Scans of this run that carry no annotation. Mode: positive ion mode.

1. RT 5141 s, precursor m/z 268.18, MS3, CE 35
strong (>30%): 212.0319
medium (5-30%): 252.2547

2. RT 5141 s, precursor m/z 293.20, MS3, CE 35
strong (>30%): 125.0979 148.8344 171.3163 172.9993 207.2068 211.3994 229.1600 239.0283 265.0234 275.2614
medium (5-30%): 138.9146 155.0218 217.1385 251.2001

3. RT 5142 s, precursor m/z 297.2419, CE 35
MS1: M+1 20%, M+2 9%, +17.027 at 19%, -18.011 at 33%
strong (>30%): 279.2403
medium (5-30%): 197.1231 239.1990 261.2157
weak (<5%): 211.0798 221.1061 224.9440

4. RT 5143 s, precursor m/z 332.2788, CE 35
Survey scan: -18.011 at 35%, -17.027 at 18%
strong (>30%): 276.3291 283.0040 313.9270 315.1274
medium (5-30%): 145.9931 153.0959 155.0229 211.2334 223.1109 224.2165 239.1685 254.8041 261.0282 265.3182 279.2115 281.2375 297.2373 301.0398

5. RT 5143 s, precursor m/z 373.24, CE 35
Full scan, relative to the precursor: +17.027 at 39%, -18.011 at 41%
strong (>30%): 355.1353
medium (5-30%): 140.9920 147.1366 183.0325 196.9142 211.0249 216.9158 261.1689 276.3096 278.9700 285.2029 311.3147 341.2076 342.3922 355.8658
weak (<5%): 120.8543 155.0429 265.2394

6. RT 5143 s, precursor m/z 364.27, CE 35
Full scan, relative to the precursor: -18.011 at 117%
strong (>30%): 125.0994 225.0744 296.9784 323.1022 346.2782 347.2508
medium (5-30%): 112.9938 164.8127 168.9818 190.9339 203.1450 236.8848 246.2086 264.1730 270.7352 279.1006 305.2434 315.1462

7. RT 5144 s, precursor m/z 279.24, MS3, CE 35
strong (>30%): 183.0779 221.2287 243.1805 261.3032
medium (5-30%): 95.1072 104.4310 133.2544 147.1322 151.0109 160.8735 173.0858 181.2325 189.2489 202.1678 209.2888 215.2411 235.2256 237.1096

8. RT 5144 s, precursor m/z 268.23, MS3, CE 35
strong (>30%): 212.1874
medium (5-30%): 252.1826

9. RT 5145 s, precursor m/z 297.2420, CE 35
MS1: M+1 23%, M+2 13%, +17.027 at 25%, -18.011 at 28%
strong (>30%): 279.2037
medium (5-30%): 196.9380 239.1992
weak (<5%): 211.1105 221.2494 227.1940 237.2391 251.2427 261.2592

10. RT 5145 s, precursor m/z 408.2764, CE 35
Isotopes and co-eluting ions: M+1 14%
strong (>30%): 323.3304 341.3524 390.3150 391.1787
medium (5-30%): 181.2062 197.2325 205.1303 209.0750 243.2646 252.9816 257.2676 265.1428 268.1732 273.1285 320.0908 344.9916 355.3273 391.8175

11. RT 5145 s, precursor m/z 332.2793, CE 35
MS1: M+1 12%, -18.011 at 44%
strong (>30%): 136.9874 149.1070 222.8380 279.3297 314.0993 315.1165
medium (5-30%): 176.9624 190.9543 203.1189 218.2422 221.0378 227.0409 241.2825 248.9450 287.2850

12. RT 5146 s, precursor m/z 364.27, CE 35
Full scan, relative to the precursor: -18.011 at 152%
strong (>30%): 305.2430 346.0424 347.0475
medium (5-30%): 127.1513 136.9147 171.1278 181.8782 194.9909 195.9458 200.1669 235.2586 246.2896 253.1839 294.0980 295.1307 297.0493 301.0752 329.2855

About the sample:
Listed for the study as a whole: food metagenome, blank sample
MS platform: LTQ-FT (Thermo Fisher Scientific)
Sample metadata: food: Yogurt; organism: food metagenome
Dataset: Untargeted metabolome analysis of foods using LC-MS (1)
